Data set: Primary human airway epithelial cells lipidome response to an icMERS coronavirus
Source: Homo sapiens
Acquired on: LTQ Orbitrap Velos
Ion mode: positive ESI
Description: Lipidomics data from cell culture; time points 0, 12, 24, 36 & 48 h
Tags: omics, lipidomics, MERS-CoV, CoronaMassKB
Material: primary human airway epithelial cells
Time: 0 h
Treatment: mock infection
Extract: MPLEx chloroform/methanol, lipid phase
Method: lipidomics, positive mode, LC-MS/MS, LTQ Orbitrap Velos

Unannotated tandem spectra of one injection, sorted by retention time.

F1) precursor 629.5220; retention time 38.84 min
(517.4474,100.0)|(431.3500,20.7)|(543.5661,16.2)|(487.5609,6.4)|(461.4102,6.1)|(475.5370,4.4)|(364.3728,3.3)|(612.5477,3.3)|(611.5986,3.2)|(518.4189,2.3)|(341.3286,2.0)|(573.6426,1.7)|(599.6083,1.7)|(476.5178,1.5)

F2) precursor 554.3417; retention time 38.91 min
(207.0893,100.0)|(519.3299,46.3)|(537.4930,30.8)|(536.5017,25.9)|(221.0494,22.3)|(311.1089,9.9)|(441.3214,9.8)|(518.5419,8.1)|(325.1924,7.7)|(496.4881,7.2)|(129.0701,5.6)|(117.0431,5.2)|(235.2292,4.4)|(233.1236,3.9)

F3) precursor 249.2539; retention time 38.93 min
(132.0663,100.0)|(118.0795,28.4)|(231.1278,12.4)|(203.1326,3.0)|(221.1768,2.8)|(232.0815,2.6)|(133.0732,2.3)|(189.1628,2.0)|(163.1302,1.7)|(137.1535,1.5)|(207.2146,1.5)|(171.0902,1.4)|(249.2501,1.4)|(161.1610,1.3)

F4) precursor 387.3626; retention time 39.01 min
(387.3667,100.0)|(95.0857,76.3)|(109.1013,75.6)|(123.1169,50.6)|(107.0857,45.5)|(149.1324,44.3)|(121.1013,39.6)|(135.1169,37.9)|(175.1482,32.1)|(161.1323,30.4)|(287.2744,29.0)|(147.1169,28.7)|(163.1484,26.9)|(133.1014,24.9)

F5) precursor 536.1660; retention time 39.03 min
(299.0620,100.0)|(281.0514,50.4)|(149.0450,47.0)|(415.0368,45.2)|(344.9766,18.7)|(167.0556,18.1)|(359.0288,16.6)|(223.0637,9.7)|(221.0846,8.8)|(239.0950,7.1)|(341.0184,5.9)|(225.0433,3.7)|(326.9658,3.7)|(476.8700,2.8)

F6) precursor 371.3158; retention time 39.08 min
(259.1763,100.0)|(353.4067,88.0)|(241.1516,26.3)|(129.0645,25.1)|(147.0298,19.4)|(355.1369,18.1)|(354.2999,6.6)|(111.1265,4.6)|(335.3839,3.9)|(311.3282,3.3)|(283.1349,2.9)|(329.1394,2.7)|(255.2569,2.2)|(268.3025,2.0)

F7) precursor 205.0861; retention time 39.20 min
(188.1652,100.0)|(135.1168,61.1)|(121.1007,58.7)|(149.1320,55.9)|(159.1184,53.3)|(187.1497,43.3)|(94.9178,38.8)|(197.2320,34.4)

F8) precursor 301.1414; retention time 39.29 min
(283.3494,100.0)|(284.2342,31.4)|(155.1119,18.1)|(259.2428,15.7)|(258.2274,13.5)|(123.1630,13.4)|(209.2059,10.7)|(203.1221,10.1)|(164.1288,10.0)|(189.1249,9.0)|(125.1030,8.4)|(263.7121,8.3)|(199.0484,8.2)|(245.2842,8.0)

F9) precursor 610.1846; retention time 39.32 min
(355.0706,100.0)|(285.0101,26.8)|(221.0847,23.8)|(299.0622,21.8)|(239.0954,17.6)|(149.0451,15.6)|(281.0517,11.4)|(400.9853,10.4)|(415.0370,10.2)|(418.9959,7.5)|(167.0557,6.3)|(344.9770,5.0)|(489.0564,2.9)|(225.0434,2.5)

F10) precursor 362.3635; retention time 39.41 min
(99.0444,100.0)|(109.1015,67.4)|(97.1010,58.3)|(97.0653,46.9)

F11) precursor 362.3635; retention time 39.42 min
(345.2632,100.0)|(344.3367,44.5)|(302.2895,17.6)|(304.0197,15.7)|(327.3184,14.3)|(277.1544,11.1)|(334.1557,10.7)|(303.0524,10.3)|(346.1239,9.7)|(99.1091,9.2)|(231.2583,7.7)|(320.2296,7.5)|(307.3156,6.9)|(137.0636,6.1)

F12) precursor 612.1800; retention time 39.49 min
(357.0680,100.0)|(355.0705,61.0)|(356.0707,35.4)|(221.0846,28.2)|(149.0451,25.0)|(285.0099,23.7)|(299.0621,18.7)|(287.0074,18.2)|(239.0951,17.5)|(301.0586,15.2)|(417.0359,14.2)|(223.0810,11.1)|(286.0110,10.1)|(402.9830,9.7)

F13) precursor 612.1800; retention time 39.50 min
(357.0608,100.0)|(355.0333,56.5)|(356.0418,36.6)|(595.3962,17.3)|(594.4645,12.1)|(579.2231,7.8)|(373.0571,7.4)|(220.9769,4.4)|(527.3353,4.1)|(593.4360,3.9)|(283.1199,3.3)|(280.9506,2.8)|(282.0699,2.8)|(223.0351,2.6)

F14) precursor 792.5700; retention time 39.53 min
(607.6258,100.0)|(774.6398,19.1)|(606.5950,18.2)|(605.6107,8.1)|(733.6282,7.9)|(430.3574,5.6)|(458.2862,4.3)|(483.3617,4.1)|(184.1638,3.7)|(734.8801,3.5)|(705.6008,3.3)|(429.3825,3.3)|(732.4207,3.0)|(783.8604,2.8)

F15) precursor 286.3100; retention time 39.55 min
(268.2263,100.0)|(269.2172,57.8)|(177.0164,17.2)|(242.1346,12.1)|(212.0942,10.8)|(227.1336,10.6)|(229.1630,10.3)|(251.2335,8.9)|(244.3000,6.4)|(240.9668,6.3)|(226.2143,5.1)|(253.1048,4.6)|(259.1864,4.4)|(225.0249,4.3)

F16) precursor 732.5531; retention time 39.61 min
(183.9898,100.0)|(715.4961,16.3)|(714.4240,9.3)|(673.5367,4.6)|(672.3917,3.5)|(547.4210,3.4)|(185.0088,3.1)|(723.2209,2.3)|(591.5123,2.2)|(646.6323,2.0)|(631.3448,1.9)|(635.6601,1.8)|(496.5455,1.8)|(674.4194,1.7)

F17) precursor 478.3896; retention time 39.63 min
(300.3065,100.0)|(460.3352,56.2)|(461.3671,35.8)|(420.3723,6.1)|(419.3803,5.3)|(418.3547,5.2)|(442.2820,4.9)|(165.0136,4.0)|(443.4081,3.7)|(393.3058,3.7)|(432.9055,3.7)|(301.2520,3.6)|(337.3083,3.5)|(371.2835,3.5)

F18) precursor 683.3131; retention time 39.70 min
(666.2415,100.0)|(429.0975,16.9)|(664.8649,5.2)|(341.1669,2.8)|(355.1473,2.7)|(623.4821,2.3)|(625.3545,1.8)|(552.6191,1.8)|(667.3729,1.6)|(599.2104,1.5)|(309.2464,1.3)|(609.3845,1.3)|(647.3581,1.2)|(447.2928,1.2)

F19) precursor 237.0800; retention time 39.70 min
(195.0363,100.0)|(116.9682,53.8)|(237.0832,10.8)|(134.9787,7.7)|(152.9893,2.2)|(219.0811,1.3)|(105.0337,1.1)

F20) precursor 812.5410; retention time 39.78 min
(725.5480,100.0)|(605.5867,91.0)|(207.9046,87.6)|(627.6310,62.9)|(714.6453,50.9)|(812.5332,37.8)|(794.6467,12.5)|(184.0620,11.8)|(645.6066,8.9)|(454.2224,8.3)|(753.6528,7.0)|(486.3008,6.3)|(433.1966,5.3)|(754.5601,5.1)

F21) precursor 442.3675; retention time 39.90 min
(369.2718,100.0)|(424.3115,29.7)|(425.2798,21.8)|(313.2488,21.2)|(368.3581,11.9)|(330.3364,9.1)|(383.2580,7.5)|(382.2815,6.7)|(357.2327,6.2)|(358.1794,4.6)|(412.4331,3.8)|(384.3400,3.3)|(130.9660,3.2)|(329.3484,3.1)

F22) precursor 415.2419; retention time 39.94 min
(311.2773,100.0)|(207.1299,75.2)|(397.3132,56.8)|(337.2012,47.7)|(396.4868,16.9)|(131.0526,13.6)|(398.2491,13.0)|(357.2994,11.0)|(117.0627,9.0)|(327.2348,9.0)|(310.3217,9.0)|(371.3931,8.1)|(359.2645,7.9)|(221.2263,7.9)

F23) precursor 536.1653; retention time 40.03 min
(299.0621,100.0)|(281.0515,49.8)|(149.0451,44.2)|(415.0369,41.9)|(344.9767,19.8)|(167.0556,17.2)|(359.0289,16.6)|(223.0637,10.0)|(221.0845,8.7)|(341.0179,6.9)|(239.0952,6.0)|(225.0438,3.7)|(326.9648,3.6)|(503.1091,2.5)

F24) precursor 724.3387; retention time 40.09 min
(625.5439,100.0)|(626.6273,88.6)|(706.4045,57.8)|(707.5208,38.6)|(599.5771,22.1)|(600.5497,20.8)|(664.4479,14.4)|(681.7007,11.1)|(603.4436,10.3)|(689.5168,9.8)|(639.2749,8.8)|(604.6431,6.9)|(680.1344,6.6)|(630.5648,6.4)

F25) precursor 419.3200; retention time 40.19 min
(401.3619,100.0)|(275.1115,82.4)|(293.2536,75.3)|(297.2155,66.5)|(127.1490,58.7)|(363.2643,28.0)|(221.2199,24.4)|(383.4242,24.1)|(373.3561,19.3)|(149.0903,19.1)|(345.2578,18.2)|(402.3138,17.6)|(265.3082,16.4)|(193.1795,16.2)

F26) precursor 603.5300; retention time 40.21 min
(265.2356,100.0)|(585.4679,77.7)|(586.4185,57.1)|(545.0965,35.1)|(543.3014,32.2)|(341.3452,26.9)|(247.2764,26.0)|(321.3378,19.3)|(529.3235,18.1)|(587.1826,15.3)|(509.4080,14.1)|(568.5338,13.9)|(569.5391,12.7)|(491.3936,12.6)

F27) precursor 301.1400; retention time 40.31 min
(283.1657,100.0)|(241.2304,26.1)|(227.1728,17.3)|(205.2501,15.1)|(284.2710,14.9)|(229.2118,13.9)|(242.2522,12.8)|(245.1903,12.1)|(257.2255,9.9)|(287.2613,8.8)|(291.7365,8.3)|(256.2757,7.7)|(180.9686,7.6)|(219.0887,7.2)

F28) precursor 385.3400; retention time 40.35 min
(367.3453,100.0)|(324.4015,5.5)|(368.2838,4.7)|(255.2589,3.6)|(241.2122,2.8)|(233.2720,2.8)|(259.1757,2.7)|(273.1956,2.7)|(205.2352,2.4)|(311.3156,2.3)|(325.2440,2.2)|(339.3656,2.1)|(245.1790,2.0)|(219.2355,1.9)

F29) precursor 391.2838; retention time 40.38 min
(279.0806,100.0)|(148.9980,96.5)|(113.0503,32.4)|(166.9298,19.4)|(261.1693,17.1)|(71.0957,13.7)|(373.2464,7.7)|(259.8924,2.8)|(251.0257,2.1)|(374.4287,1.8)|(335.3464,1.6)|(169.8790,1.2)|(307.1910,1.2)|(280.0945,1.2)

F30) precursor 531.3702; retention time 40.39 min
(513.4017,100.0)|(475.3935,30.1)|(457.3751,14.4)|(495.3496,13.9)|(514.4066,12.3)|(473.4389,10.2)|(471.2607,9.6)|(459.5416,7.7)|(486.4183,6.8)|(458.3000,6.4)|(522.4728,5.9)|(443.4142,5.6)|(313.1298,5.4)|(205.1014,5.4)

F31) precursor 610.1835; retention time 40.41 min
(355.0707,100.0)|(285.0102,27.2)|(221.0847,23.5)|(299.0623,22.9)|(239.0953,19.3)|(149.0452,15.9)|(281.0517,11.3)|(415.0374,10.7)|(400.9857,10.2)|(418.9963,8.5)|(486.4290,7.2)|(167.0558,6.0)|(344.9769,4.7)|(225.0433,2.6)

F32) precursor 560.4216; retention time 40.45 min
(543.3433,100.0)|(542.4723,97.0)|(473.4187,50.6)|(502.3535,29.5)|(541.7209,27.5)|(504.4254,23.8)|(475.2871,23.7)|(442.3062,21.4)|(525.3520,20.6)|(501.2177,18.2)|(498.3970,18.0)|(516.1364,17.6)|(486.3693,17.6)|(500.3597,17.3)

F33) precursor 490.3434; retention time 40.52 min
(473.3633,100.0)|(472.4611,71.8)|(455.3279,24.3)|(434.2959,23.0)|(429.9911,21.0)|(431.2481,17.4)|(413.4507,15.2)|(445.3871,15.0)|(432.2504,14.8)|(474.1128,13.6)|(446.3592,13.3)|(406.2834,12.5)|(347.4000,10.6)|(402.2845,10.5)

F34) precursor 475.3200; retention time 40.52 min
(419.2622,100.0)|(363.1996,99.6)|(362.1967,64.8)|(475.3256,30.0)|(418.2592,29.2)|(361.1929,8.7)|(306.1346,4.4)|(307.1355,3.9)|(109.1018,2.1)|(417.2594,1.7)|(123.1162,1.5)

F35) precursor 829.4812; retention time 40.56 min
(282.9658,100.0)|(569.5056,49.2)|(547.5033,37.8)|(829.4731,34.0)|(644.7006,10.3)|(811.5625,9.0)|(742.5720,8.8)|(770.7697,6.4)|(587.5621,4.6)|(223.9795,3.9)|(491.3910,2.9)|(575.3557,2.8)|(812.7869,2.3)|(755.5724,2.2)

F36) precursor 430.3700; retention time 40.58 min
(320.9635,100.0)|(318.8755,65.0)|(311.3836,51.4)|(413.2136,50.0)|(342.0186,49.6)|(412.2757,23.1)|(343.0153,20.6)|(208.9688,15.2)|(340.9929,9.5)|(395.2669,8.4)|(320.0058,8.3)|(372.2867,6.5)|(370.3714,5.6)|(374.3943,4.8)

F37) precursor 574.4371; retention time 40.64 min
(556.4008,100.0)|(557.4116,50.8)|(473.3012,50.7)|(475.4552,23.8)|(514.4700,23.3)|(415.4643,17.0)|(539.4673,14.8)|(474.4241,11.6)|(472.2593,11.0)|(518.3884,10.3)|(497.4150,10.1)|(531.3377,10.0)|(516.4456,9.8)|(517.1940,9.6)

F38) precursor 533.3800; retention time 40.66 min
(473.4682,100.0)|(515.4441,87.3)|(474.3240,73.7)|(516.4435,22.9)|(475.3533,15.4)|(497.3841,15.3)|(514.7426,12.5)|(445.3095,10.0)|(459.4332,9.9)|(448.3597,9.5)|(403.2839,9.3)|(491.3706,8.2)|(503.2950,8.0)|(421.3746,7.2)

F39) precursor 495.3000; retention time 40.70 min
(477.4404,100.0)|(478.4571,31.2)|(435.1567,22.0)|(439.3677,16.5)|(459.5078,16.3)|(437.3288,15.6)|(476.6501,11.2)|(411.2397,10.0)|(486.8276,9.7)|(405.2204,9.5)|(433.5027,9.0)|(425.3340,7.4)|(397.4681,6.9)

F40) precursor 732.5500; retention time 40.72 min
(184.0670,100.0)|(715.6498,12.5)|(714.5110,9.4)|(547.4872,6.7)|(647.4985,3.5)|(591.6750,2.8)|(673.7744,2.6)|(697.9193,2.4)|(696.6471,2.2)|(672.4928,2.1)|(716.6783,2.0)|(675.5005,1.9)|(549.4731,1.8)|(185.1806,1.8)

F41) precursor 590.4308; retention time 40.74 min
(573.4500,100.0)|(280.1126,54.0)|(590.4314,38.8)|(572.5084,32.7)|(311.2862,14.5)|(533.1869,6.3)|(505.3538,5.3)|(530.4691,5.2)|(532.3945,5.2)|(503.2624,4.8)|(554.4197,3.9)|(395.2610,3.4)|(472.5060,3.4)|(531.5222,3.1)

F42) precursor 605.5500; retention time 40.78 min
(605.5573,100.0)|(265.2893,20.6)|(588.4797,16.9)|(587.4912,13.3)|(321.3396,5.5)|(545.2798,4.8)|(547.4284,4.4)|(247.1910,4.4)|(132.0766,3.6)|(531.5763,3.6)|(569.6464,1.9)|(285.2420,1.7)|(249.3018,1.7)|(549.3210,1.6)

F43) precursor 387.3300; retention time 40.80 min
(370.3585,100.0)|(201.1287,69.4)|(369.3943,29.7)|(219.1253,7.5)|(173.2059,5.2)|(368.7022,5.1)|(267.2277,4.8)|(331.2885,4.4)|(371.0384,4.1)|(327.1688,4.0)|(201.9279,2.9)|(255.2319,2.5)|(352.4361,2.2)|(310.8640,1.7)

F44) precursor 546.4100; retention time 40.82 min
(529.3570,100.0)|(473.3277,36.9)|(528.4298,35.9)|(546.4085,33.0)|(490.3734,10.7)|(486.3680,9.0)|(511.3525,7.6)|(488.4036,5.9)|(461.1992,4.6)|(420.2836,4.4)|(237.3008,4.4)|(530.1716,3.8)|(489.3457,3.4)|(458.4732,3.0)

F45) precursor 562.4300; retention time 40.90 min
(544.5112,100.0)|(545.5202,89.4)|(475.4557,33.6)|(504.3717,23.5)|(502.6973,17.4)|(474.5627,17.3)|(362.2253,16.4)|(543.7704,13.1)|(554.2771,12.8)|(476.8385,11.7)|(526.2485,11.3)|(401.3417,10.7)|(323.2020,9.0)|(503.5463,8.6)

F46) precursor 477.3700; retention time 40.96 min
(459.3825,100.0)|(421.3368,68.1)|(460.2964,61.2)|(420.3676,41.7)|(419.3698,15.6)|(441.3890,15.5)|(403.3714,8.7)|(364.2326,7.0)|(442.4541,5.9)|(417.4818,5.8)|(461.1519,5.8)|(385.2996,5.7)|(401.3811,5.3)|(370.2076,5.1)

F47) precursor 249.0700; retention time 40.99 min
(132.1201,100.0)|(231.0825,13.6)|(205.1716,3.7)|(189.1749,3.3)|(149.1518,3.2)|(132.9096,2.8)|(207.1457,2.5)|(231.7480,2.3)|(221.2134,2.3)|(179.1525,2.3)|(203.2384,2.3)|(166.8167,1.4)|(123.0669,1.4)

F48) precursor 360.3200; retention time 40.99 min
(305.1307,100.0)|(360.3244,61.6)|(249.0678,14.5)|(229.7943,1.5)|(331.3881,1.3)|(186.0404,1.2)|(261.9943,1.1)

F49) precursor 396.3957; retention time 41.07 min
(378.3773,100.0)|(379.2996,55.7)|(368.4410,22.1)|(336.3683,18.7)|(360.4423,13.9)|(350.4107,11.1)|(337.3381,8.0)|(339.4040,7.9)|(361.3260,7.0)|(102.0421,6.9)|(380.2804,6.0)|(340.3349,5.9)|(334.3842,5.8)|(298.1867,5.5)

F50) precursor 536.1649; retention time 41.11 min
(299.0623,100.0)|(149.0452,48.6)|(415.0372,48.5)|(281.0516,47.8)|(344.9773,21.0)|(167.0558,18.1)|(359.0291,15.5)|(223.0640,10.1)|(221.0847,8.7)|(341.0182,6.9)|(239.0952,6.6)|(225.0433,3.4)|(326.9660,2.9)|(503.1092,2.7)

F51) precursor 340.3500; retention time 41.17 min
(323.3282,100.0)|(305.3036,51.1)|(322.3461,29.2)|(304.3341,17.4)|(303.3473,4.6)|(256.2795,2.8)|(213.2064,2.7)|(270.3232,2.7)|(199.2305,2.5)|(255.2847,2.4)|(242.2646,2.3)|(324.2494,2.3)|(241.3048,2.3)|(284.2680,2.2)

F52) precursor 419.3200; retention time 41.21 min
(275.0847,100.0)|(293.1477,79.0)|(127.0282,73.5)|(363.2452,36.6)|(401.3230,20.5)|(85.0795,19.5)|(362.2333,9.3)|(297.2597,8.5)|(279.1644,7.0)|(261.1895,7.0)|(113.1442,6.1)|(148.9823,5.8)|(141.1393,5.5)|(373.4099,4.4)

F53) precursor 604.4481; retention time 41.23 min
(587.5123,100.0)|(132.0350,96.3)|(586.4985,91.5)|(569.4813,33.8)|(265.2493,31.4)|(546.2955,24.8)|(544.3477,20.5)|(247.1332,17.4)|(401.2606,16.8)|(342.3050,15.3)|(267.1278,14.2)|(517.6954,12.7)|(548.4754,12.7)|(516.8484,12.6)

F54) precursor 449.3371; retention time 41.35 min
(431.3919,100.0)|(255.1810,17.1)|(165.0595,15.5)|(393.3945,14.0)|(391.4543,10.8)|(432.3605,10.4)|(413.4126,9.5)|(193.0819,9.4)|(164.0260,8.5)|(329.3133,7.7)|(348.3308,7.1)|(403.4187,6.6)|(349.3669,6.5)|(405.3483,5.3)

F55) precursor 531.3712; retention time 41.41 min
(513.5113,100.0)|(475.3599,38.8)|(496.1891,27.2)|(473.4677,23.5)|(514.4521,19.0)|(471.4004,16.1)|(269.1892,10.4)|(323.2976,10.1)|(397.3625,9.4)|(400.2600,8.9)|(401.4086,7.9)|(472.3821,7.0)|(437.2906,6.2)|(325.2638,6.1)

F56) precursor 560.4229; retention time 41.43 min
(542.4567,100.0)|(543.3818,87.8)|(499.4062,33.3)|(473.4319,29.2)|(502.4113,28.2)|(517.4696,20.1)|(525.4049,20.0)|(541.5437,15.1)|(500.5885,14.5)|(476.4368,13.7)|(430.3904,11.9)|(551.8093,11.5)|(297.2061,8.7)|(497.2468,7.9)

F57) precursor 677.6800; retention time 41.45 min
(339.3336,100.0)|(340.3007,59.5)|(338.3272,53.0)|(659.5148,12.1)|(661.5347,5.2)|(660.3608,5.2)|(183.9873,4.3)|(322.3060,4.3)|(617.6061,3.1)|(323.3260,3.1)|(619.5226,2.9)|(305.3109,1.8)|(631.5878,1.4)|(304.2822,1.3)

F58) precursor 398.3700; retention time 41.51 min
(299.1796,100.0)|(380.3611,61.7)|(381.3921,46.4)|(338.4004,41.7)|(199.0829,25.8)|(267.2054,10.3)|(370.4120,8.0)|(363.3027,7.8)|(353.3584,6.7)|(357.2693,6.6)|(342.2954,6.4)|(341.1471,6.1)|(128.0568,5.9)|(325.2189,5.8)

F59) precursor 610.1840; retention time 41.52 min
(355.0708,100.0)|(285.0103,29.5)|(221.0848,24.8)|(299.0624,22.8)|(239.0955,18.0)|(149.0452,16.5)|(281.0518,10.9)|(415.0374,10.0)|(400.9857,9.6)|(418.9963,8.2)|(167.0560,6.4)|(344.9775,5.4)|(225.0434,2.9)|(266.9995,2.4)

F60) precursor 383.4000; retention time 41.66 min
(365.3523,100.0)|(285.3353,26.4)|(323.2710,19.1)|(366.4062,16.2)|(281.2681,15.8)|(338.3109,15.6)|(299.2290,10.2)|(347.3415,8.9)|(351.3840,8.8)|(251.1941,8.5)|(325.2560,8.0)|(247.1874,7.3)|(337.3741,7.0)|(253.1530,6.6)

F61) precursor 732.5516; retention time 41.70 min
(184.0262,100.0)|(547.5018,22.2)|(732.5616,13.6)|(714.5973,12.3)|(715.6298,11.4)|(673.4879,7.1)|(672.6633,3.5)|(394.4442,2.7)|(674.4058,2.5)|(185.0700,2.3)|(395.4387,2.3)|(591.6719,2.3)|(635.6689,1.8)|(447.2201,1.7)

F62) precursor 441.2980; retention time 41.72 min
(423.4249,100.0)|(315.1753,55.3)|(381.3222,24.3)|(383.3922,23.7)|(385.2367,15.4)|(357.3135,14.9)|(329.3007,14.5)|(269.1439,14.4)|(424.3606,12.7)|(283.1907,11.3)|(287.2540,10.0)|(337.3013,9.4)|(399.4394,9.2)|(129.0843,9.0)

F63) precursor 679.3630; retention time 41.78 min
(184.0738,100.0)|(133.0854,12.0)|(106.8969,10.7)|(534.0438,7.7)|(170.9004,7.5)|(248.1677,7.5)|(264.0864,7.3)|(513.4492,7.2)|(404.8275,7.2)|(467.6705,7.1)|(235.9197,6.4)|(286.0592,5.9)|(192.0174,5.5)|(102.0146,5.3)

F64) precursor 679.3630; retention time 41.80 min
(662.5523,100.0)|(661.5377,79.2)|(619.6217,22.9)|(660.8416,22.4)|(184.0859,19.9)|(621.2192,12.2)|(623.6345,11.1)|(618.8823,8.8)|(547.3065,7.5)|(643.3547,7.3)|(395.2241,6.8)|(622.9897,6.5)|(617.8481,6.5)|(411.3528,6.1)

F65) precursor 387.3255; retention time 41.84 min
(201.0818,100.0)|(370.3340,27.0)|(369.3183,18.8)|(219.0987,9.4)|(173.1787,7.2)|(352.3269,6.2)|(267.2373,3.9)|(202.0312,3.3)|(331.1198,3.3)|(255.2307,3.0)|(327.3048,2.4)|(329.1764,2.2)|(351.2418,1.7)|(325.2452,1.7)

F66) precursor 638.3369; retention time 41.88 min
(582.3497,100.0)|(621.4717,49.6)|(620.4172,29.0)|(629.8062,18.8)|(581.3923,18.7)|(578.4230,12.5)|(579.3024,8.8)|(526.3096,7.9)|(594.4691,6.8)|(561.9424,6.4)|(552.9632,6.1)|(523.4508,5.6)|(562.5797,5.4)|(514.7003,5.4)

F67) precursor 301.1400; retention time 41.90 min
(255.3230,100.0)|(283.2493,11.1)|(254.2823,8.6)|(240.2798,3.2)|(259.2370,1.4)

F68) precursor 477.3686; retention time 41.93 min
(459.4101,100.0)|(460.2948,76.5)|(441.4526,17.3)|(421.3847,12.7)|(419.2515,8.9)|(431.4877,8.0)|(370.1596,7.6)|(403.3033,7.1)|(417.3569,6.7)|(401.4299,6.5)|(255.2085,6.4)|(392.2967,6.2)|(416.4180,6.1)|(442.3307,5.8)

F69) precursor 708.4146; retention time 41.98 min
(690.5770,100.0)|(691.4539,76.3)|(184.0055,72.1)|(371.3072,41.8)|(567.4843,34.4)|(610.6476,33.4)|(650.6349,28.8)|(689.7484,25.4)|(673.4932,24.8)|(672.5231,24.7)|(621.6218,23.0)|(647.5248,22.5)|(547.9175,21.0)|(609.8195,20.9)

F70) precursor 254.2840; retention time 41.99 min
(237.2151,100.0)|(195.1533,99.2)|(219.2630,58.8)|(236.2273,56.9)|(114.1242,42.2)|(100.1062,14.7)|(196.2130,14.1)|(218.2001,13.0)|(212.0440,10.9)|(197.1667,7.6)|(155.1695,7.6)|(198.2392,7.4)|(194.1448,7.3)|(182.1836,7.0)

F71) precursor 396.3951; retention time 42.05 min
(378.3208,100.0)|(323.3591,76.4)|(354.3246,61.3)|(379.3397,50.2)|(368.4153,15.8)|(360.4430,9.8)|(140.1591,7.7)|(352.3477,7.5)|(309.3050,7.4)|(321.3990,7.0)|(267.2514,7.0)|(341.3515,6.8)|(223.0559,5.9)|(351.3747,5.8)

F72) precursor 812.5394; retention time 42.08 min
(725.6460,100.0)|(605.6440,83.2)|(207.9590,71.1)|(627.6885,48.9)|(714.6400,35.8)|(485.3744,20.2)|(184.0684,14.3)|(753.6847,10.5)|(435.2313,10.2)|(795.7648,7.7)|(487.4735,7.1)|(454.4052,6.8)|(645.6630,6.5)|(433.2948,6.2)

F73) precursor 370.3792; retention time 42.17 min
(353.2936,100.0)|(314.3676,47.5)|(310.1711,33.7)|(324.2993,29.4)|(328.2949,28.3)|(355.1936,26.3)|(282.2543,24.0)|(311.1232,21.7)|(335.3177,21.3)|(296.3015,16.2)|(102.0683,15.6)|(201.9807,15.3)|(283.3002,14.9)|(329.1049,13.6)

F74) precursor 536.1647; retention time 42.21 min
(299.0622,100.0)|(281.0515,50.1)|(149.0451,46.6)|(415.0371,42.1)|(344.9769,20.1)|(167.0558,18.3)|(359.0294,15.9)|(223.0639,9.9)|(221.0846,9.6)|(239.0950,7.9)|(341.0182,7.0)|(264.2693,6.1)|(225.0432,3.1)|(326.9656,2.9)

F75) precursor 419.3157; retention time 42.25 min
(275.0575,100.0)|(127.0495,57.7)|(293.1502,35.4)|(85.0613,17.4)|(401.4042,6.1)|(71.0617,5.7)|(261.1054,4.7)|(288.9792,4.4)|(148.9973,4.1)|(141.1378,2.6)|(297.2056,2.2)|(279.1468,1.9)|(363.0987,1.8)|(221.2227,1.6)

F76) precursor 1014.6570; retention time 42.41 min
(528.5796,100.0)|(690.6256,30.9)|(852.7837,24.8)|(851.9253,14.1)|(996.7238,12.7)|(929.5096,11.2)|(970.7268,8.3)|(997.5835,7.4)|(966.0884,7.1)|(636.1940,5.7)|(672.5789,5.6)|(512.1935,5.5)|(632.3279,5.1)|(870.8347,5.0)

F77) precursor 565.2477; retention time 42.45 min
(509.2331,100.0)|(547.5997,26.0)|(335.1119,17.7)|(546.7761,10.9)|(271.2229,10.8)|(548.4028,9.5)|(505.2374,7.8)|(279.2015,5.9)|(453.2137,5.5)|(477.3654,4.7)|(507.3525,3.3)|(267.2871,2.9)|(521.3353,2.6)|(503.6612,2.6)

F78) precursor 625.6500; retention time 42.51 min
(313.3411,100.0)|(312.3201,56.5)|(314.3237,54.7)|(607.4691,7.4)|(565.4279,3.4)|(608.4472,2.1)|(567.7038,2.1)|(315.1453,1.6)|(569.4837,1.6)|(221.1501,1.3)|(589.5423,1.1)|(512.3037,1.0)

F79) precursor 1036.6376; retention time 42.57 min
(874.7123,100.0)|(875.6980,57.2)|(527.2488,4.1)

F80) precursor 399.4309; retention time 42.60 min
(299.2143,100.0)|(381.3526,26.6)|(255.1387,25.6)|(199.0876,12.9)|(273.2496,6.5)|(231.2944,6.2)|(382.3501,4.9)|(129.0783,4.7)|(353.4268,4.5)|(300.3387,4.0)|(339.0844,2.9)|(311.2628,2.4)|(217.1193,2.2)|(364.3287,2.0)

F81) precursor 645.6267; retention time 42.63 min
(533.3887,100.0)|(598.5176,66.0)|(226.0620,38.4)|(532.9904,38.0)|(103.0897,37.7)|(256.2371,34.8)|(197.0777,34.4)|(323.6559,34.3)|(131.0769,31.5)|(466.7410,31.1)|(622.7675,30.4)|(452.0575,30.3)|(211.2627,30.1)

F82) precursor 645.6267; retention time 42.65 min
(334.3516,100.0)|(627.5152,9.0)|(533.5425,5.9)|(598.5509,3.8)|(628.6066,3.3)|(587.5081,3.2)|(585.4305,2.9)|(557.3581,1.5)|(532.5660,1.5)|(609.5809,1.4)|(599.8228,1.4)|(586.3701,1.2)|(541.5220,1.1)|(335.3759,1.1)

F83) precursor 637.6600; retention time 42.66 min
(326.3297,100.0)|(581.2691,56.5)|(582.3311,10.6)|(619.5935,6.0)|(620.5740,3.5)|(577.4722,2.8)|(564.3776,2.7)|(525.3216,2.5)|(513.5661,2.3)|(579.4125,1.7)|(628.9648,1.6)|(578.3159,1.6)|(463.4435,1.6)|(552.0458,1.5)

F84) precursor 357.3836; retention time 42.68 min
(312.3773,100.0)|(339.2748,93.2)|(340.3076,15.7)|(297.1862,10.8)|(269.1013,9.8)|(245.1849,9.3)|(283.2747,8.5)|(123.0848,6.4)|(299.2368,5.6)|(311.3790,5.6)|(115.1035,5.5)|(315.2951,4.9)|(321.2559,4.8)|(209.1481,4.8)

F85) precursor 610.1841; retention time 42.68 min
(355.0705,100.0)|(285.0100,27.4)|(299.0621,22.3)|(221.0846,21.3)|(239.0951,16.8)|(149.0451,16.4)|(400.9852,10.8)|(281.0514,10.4)|(415.0371,9.9)|(418.9958,7.7)|(167.0555,5.4)|(344.9767,4.8)|(225.0434,2.7)|(489.0558,2.4)

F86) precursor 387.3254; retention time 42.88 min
(201.1502,100.0)|(369.3228,15.9)|(219.1021,8.4)|(173.1349,7.2)|(370.3295,3.9)|(331.2200,3.9)|(267.3226,3.8)|(261.2144,1.9)|(203.1252,1.6)|(351.4236,1.6)|(368.3800,1.4)|(233.2309,1.4)|(255.1898,1.4)|(287.2564,1.3)

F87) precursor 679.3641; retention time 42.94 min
(662.5523,100.0)|(661.3659,48.9)|(619.5876,11.8)|(635.4305,10.5)|(621.6172,9.7)|(312.3796,8.9)|(603.5439,8.6)|(395.3076,7.8)|(184.0480,7.6)|(623.2808,7.4)|(563.4324,6.6)|(618.8221,6.3)|(587.3976,6.2)|(397.2982,5.8)

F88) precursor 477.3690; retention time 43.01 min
(459.5322,100.0)|(460.3586,52.3)|(417.1882,12.8)|(433.4391,11.7)|(419.3397,7.5)|(442.1981,7.3)|(468.9889,6.1)|(370.1540,6.0)|(458.5403,6.0)|(441.4717,5.3)|(431.4758,4.8)|(271.2959,4.7)|(366.3432,4.6)|(389.4608,4.5)

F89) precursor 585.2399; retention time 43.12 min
(568.3287,100.0)|(567.6984,52.1)|(211.1890,24.1)|(339.9993,13.6)|(566.6027,12.7)|(371.2537,5.0)|(525.3829,1.8)|(509.4360,1.8)|(499.9216,1.7)|(211.8970,1.6)|(454.5262,1.6)|(475.4813,1.4)|(372.2477,1.4)|(465.3654,1.4)

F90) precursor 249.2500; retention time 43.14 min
(132.0770,100.0)|(118.1079,28.7)|(231.1468,10.3)|(176.1723,2.2)|(207.2065,1.7)|(179.0592,1.5)|(189.2061,1.3)|(161.1371,1.1)

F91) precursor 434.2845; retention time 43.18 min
(311.1725,100.0)|(235.1038,19.6)|(105.0318,17.9)|(416.3629,16.7)|(322.9056,14.9)|(417.2682,13.3)|(233.1367,7.8)|(324.9695,5.5)|(339.2736,4.9)|(321.0076,4.8)|(324.0182,4.1)|(321.9924,3.8)|(374.3436,2.3)|(399.3165,2.3)
